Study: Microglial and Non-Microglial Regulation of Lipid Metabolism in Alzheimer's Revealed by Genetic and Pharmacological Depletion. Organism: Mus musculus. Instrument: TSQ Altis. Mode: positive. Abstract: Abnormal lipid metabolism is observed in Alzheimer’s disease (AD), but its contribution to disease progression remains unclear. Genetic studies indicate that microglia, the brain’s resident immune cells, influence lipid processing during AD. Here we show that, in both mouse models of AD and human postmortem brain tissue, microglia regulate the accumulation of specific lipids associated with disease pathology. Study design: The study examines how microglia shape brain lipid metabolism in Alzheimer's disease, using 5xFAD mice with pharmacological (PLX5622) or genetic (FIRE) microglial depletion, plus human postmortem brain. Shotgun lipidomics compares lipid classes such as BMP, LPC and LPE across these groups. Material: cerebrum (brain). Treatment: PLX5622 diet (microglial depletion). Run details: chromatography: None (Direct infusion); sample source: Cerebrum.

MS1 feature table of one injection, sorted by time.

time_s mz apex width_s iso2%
99 861.9 2.0e5 10 -
100 864.2 2.4e5 13 -
100 926.9 2.2e5 18 -
100 966.0 2.2e5 29 -
100 666.1 1.4e5 9 -
101 945.9 2.6e5 18 -
102 749.6 5.2e5 7 -
102 688.8 3.3e5 6 -
102 825.2 3.0e5 7 -
102 949.2 2.4e5 48 -
102 961.1 1.8e5 8 -
102 627.9 1.7e5 16 -
102 622.1 1.6e5 5 -
103 730.2 4.3e5 8 -
103 712.1 3.1e5 4 -
103 886.7 2.7e5 59 -
103 881.7 2.6e5 47 -
103 970.9 2.6e5 15 -
103 965.1 2.4e5 30 -
103 966.9 2.2e5 31 -
103 715.2 1.8e5 7 -
103 877.7 3.0e5 11 -
103 936.6 2.3e5 24 -
103 954.7 2.3e5 38 -
103 677.9 2.1e5 19 -
103 637.9 1.3e5 18 -
104 918.6 2.6e5 6 -
104 857.0 2.5e5 6 -
104 957.3 2.1e5 22 -
104 951.0 1.8e5 3 -
105 943.6 2.8e5 17 -
105 971.5 2.6e5 6 -
105 929.5 2.3e5 29 -
105 866.9 2.2e5 10 -
105 959.2 1.9e5 5 -
105 609.5 1.7e5 18 -
105 640.1 1.3e5 11 -
106 911.2 2.1e5 10 -
106 662.4 2.0e5 14 -
106 872.3 1.9e5 11 -
107 716.1 2.1e5 15 -
107 924.1 2.0e5 11 -
107 904.2 1.9e5 5 -
107 919.9 2.6e5 18 -
107 946.3 2.6e5 20 -
107 873.9 2.2e5 13 -
107 617.1 1.9e5 11 -
107 620.7 1.4e5 10 -
108 882.6 2.5e5 30 -
108 999.4 2.1e5 42 -
109 709.3 4.0e5 15 -
109 897.1 3.0e5 6 -
109 895.0 2.6e5 13 -
110 717.3 4.8e5 16 -
110 987.9 1.7e5 6 -
110 610.0 1.6e5 6 -
110 663.9 1.4e5 5 -
110 665.6 1.3e5 13 -
111 713.3 2.2e5 10 -
111 922.2 2.1e5 22 -
111 983.1 2.0e5 6 -
111 691.7 1.9e5 6 -
111 907.6 1.8e5 7 -
111 921.3 1.8e5 4 -
111 877.9 1.5e5 5 -
111 642.6 1.4e5 16 -
112 677.4 2.7e5 9 -
112 972.8 2.0e5 6 -
112 880.2 2.0e5 10 -
112 863.3 1.8e5 4 -
113 726.7 3.2e5 6 -
113 894.1 2.5e5 9 -
113 660.8 1.7e5 5 -
114 853.8 3.2e5 5 -
114 915.8 2.7e5 8 -
114 960.2 2.6e5 9 -
114 675.8 2.5e5 7 -
114 877.1 2.4e5 7 -
114 978.1 2.1e5 10 -
114 600.9 1.9e5 6 -
114 706.2 1.8e5 10 -
115 707.2 2.7e5 4 -
115 917.2 1.9e5 7 -
115 710.5 9.5e5 59 -
115 627.1 1.6e5 8 -
116 950.2 1.6e5 7 -
